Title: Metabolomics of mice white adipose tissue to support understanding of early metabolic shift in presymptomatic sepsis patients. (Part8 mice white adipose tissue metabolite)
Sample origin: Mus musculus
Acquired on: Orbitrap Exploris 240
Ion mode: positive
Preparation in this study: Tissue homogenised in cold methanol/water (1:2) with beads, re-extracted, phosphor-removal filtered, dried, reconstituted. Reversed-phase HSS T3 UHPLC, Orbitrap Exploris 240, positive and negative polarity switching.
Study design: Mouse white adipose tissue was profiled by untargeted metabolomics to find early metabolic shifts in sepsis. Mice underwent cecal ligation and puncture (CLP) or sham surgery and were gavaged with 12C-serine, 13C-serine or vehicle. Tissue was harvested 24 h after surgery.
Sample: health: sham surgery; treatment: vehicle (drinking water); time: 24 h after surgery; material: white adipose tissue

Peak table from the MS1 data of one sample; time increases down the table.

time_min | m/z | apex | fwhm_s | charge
0.07 | 118.086 | 1.0e6 | 4 | -
0.12 | 150.969 | 1.0e6 | 8 | 1
0.12 | 104.963 | 3.3e5 | 23 | -
0.12 | 88.968 | 1.6e5 | 18 | -
0.12 | 118.979 | 1.2e5 | 13 | -
0.13 | 308.900 | 9.8e4 | 58 | -
0.15 | 118.086 | 9.4e5 | 3 | -
0.17 | 81.954 | 1.9e5 | 34 | -
0.19 | 79.956 | 4.7e5 | 32 | -
0.19 | 96.982 | 2.0e5 | 38 | -
0.19 | 97.966 | 9.9e4 | 33 | -
0.19 | 98.980 | 9.8e4 | 38 | -
0.21 | 173.029 | 2.6e5 | 26 | -
0.21 | 403.860 | 9.7e4 | 18 | -
0.26 | 417.840 | 1.7e5 | 25 | -
0.27 | 132.958 | 1.0e6 | 4 | -
0.30 | 118.086 | 9.0e5 | 17 | -
0.30 | 159.013 | 7.7e5 | 33 | -
0.30 | 431.819 | 4.9e5 | 37 | 1
0.30 | 429.824 | 1.3e5 | 35 | -
0.30 | 258.901 | 1.0e5 | 39 | -
0.35 | 400.800 | 2.1e5 | 46 | 1
0.55 | 418.811 | 1.1e5 | 45 | -
0.57 | 118.086 | 8.5e5 | 4 | -
0.61 | 480.836 | 1.2e5 | 43 | -
0.62 | 462.825 | 3.1e5 | 44 | -
0.64 | 118.086 | 9.0e5 | 5 | -
0.70 | 263.889 | 2.2e5 | 55 | -
0.77 | 135.969 | 3.9e5 | 55 | -
0.77 | 90.971 | 1.1e5 | 49 | -
0.83 | 484.828 | 1.2e5 | 50 | -
0.85 | 264.873 | 2.9e5 | 55 | 1
0.85 | 115.963 | 1.1e5 | 60 | -
0.86 | 89.964 | 7.0e5 | 42 | -
0.86 | 282.883 | 1.2e5 | 54 | -
0.87 | 176.972 | 1.8e5 | 48 | -
0.91 | 204.220 | 9.0e5 | 3 | 1
0.91 | 112.112 | 7.3e5 | 5 | 1
0.91 | 449.078 | 5.7e5 | 3 | 1
0.91 | 256.134 | 4.1e5 | 3 | -
0.91 | 73.969 | 3.8e5 | 38 | -
0.91 | 302.140 | 3.6e5 | 3 | -
0.91 | 259.143 | 3.5e5 | 3 | -
0.91 | 297.115 | 2.7e5 | 3 | -
0.91 | 85.089 | 2.2e5 | 3 | -
0.91 | 172.992 | 1.9e5 | 47 | -
0.91 | 118.966 | 1.7e5 | 51 | -
0.91 | 329.096 | 1.6e5 | 3 | -
0.91 | 309.141 | 1.3e5 | 3 | -
0.91 | 301.152 | 1.2e5 | 3 | -
0.91 | 453.075 | 1.2e5 | 3 | -
0.91 | 264.137 | 1.1e5 | 3 | -
0.91 | 93.602 | 9.4e4 | 3 | -
0.92 | 217.239 | 2.8e5 | 3 | -
0.92 | 261.138 | 1.4e5 | 3 | -
0.92 | 331.093 | 1.0e5 | 3 | -
0.92 | 158.962 | 9.6e4 | 9 | -
0.92 | 301.113 | 9.5e4 | 3 | -
0.94 | 162.956 | 1.5e5 | 16 | -
0.95 | 208.087 | 6.6e5 | 3 | 1
0.95 | 75.092 | 4.5e5 | 3 | -
0.95 | 147.163 | 2.9e5 | 4 | 1
0.95 | 119.959 | 1.8e5 | 56 | -
0.95 | 246.090 | 1.8e5 | 5 | -
0.96 | 160.181 | 1.1e5 | 4 | -
1.00 | 248.090 | 4.1e5 | 5 | 1
1.01 | 119.019 | 1.1e6 | 4 | 1
1.01 | 130.965 | 1.0e6 | 4 | -
1.01 | 216.951 | 6.9e5 | 4 | 1
1.01 | 86.993 | 6.7e5 | 4 | 1
1.01 | 102.970 | 6.4e5 | 4 | -
1.01 | 148.976 | 6.2e5 | 4 | -
1.01 | 101.008 | 5.7e5 | 4 | 1
1.01 | 232.928 | 4.9e5 | 2 | -
1.01 | 248.900 | 4.8e5 | 4 | 1
1.01 | 234.961 | 4.3e5 | 2 | -
1.01 | 132.998 | 4.2e5 | 4 | 1
1.01 | 116.986 | 4.1e5 | 4 | -
1.01 | 214.918 | 2.9e5 | 3 | -
1.01 | 218.984 | 2.3e5 | 3 | -
1.01 | 230.890 | 2.1e5 | 4 | -
1.01 | 68.982 | 1.9e5 | 3 | -
1.01 | 114.988 | 1.6e5 | 4 | -
1.01 | 147.014 | 1.2e5 | 4 | -
1.01 | 250.939 | 1.2e5 | 2 | -
1.01 | 346.909 | 1.2e5 | 2 | -
1.01 | 86.009 | 1.2e5 | 2 | -
1.01 | 474.829 | 1.1e5 | 3 | -
1.01 | 458.855 | 1.0e5 | 3 | -
1.01 | 362.883 | 1.0e5 | 4 | -
1.01 | 266.911 | 9.9e4 | 4 | -
1.01 | 198.940 | 9.5e4 | 2 | -
1.01 | 218.186 | 9.5e4 | 6 | -
1.01 | 88.953 | 9.4e4 | 4 | -
1.01 | 232.999 | 8.9e4 | 3 | -
1.01 | 254.084 | 8.7e4 | 3 | -
1.02 | 89.107 | 1.5e5 | 4 | -
1.02 | 232.923 | 1.3e5 | 4 | 1
1.02 | 151.009 | 1.2e5 | 4 | -
1.02 | 249.949 | 1.1e5 | 4 | 1
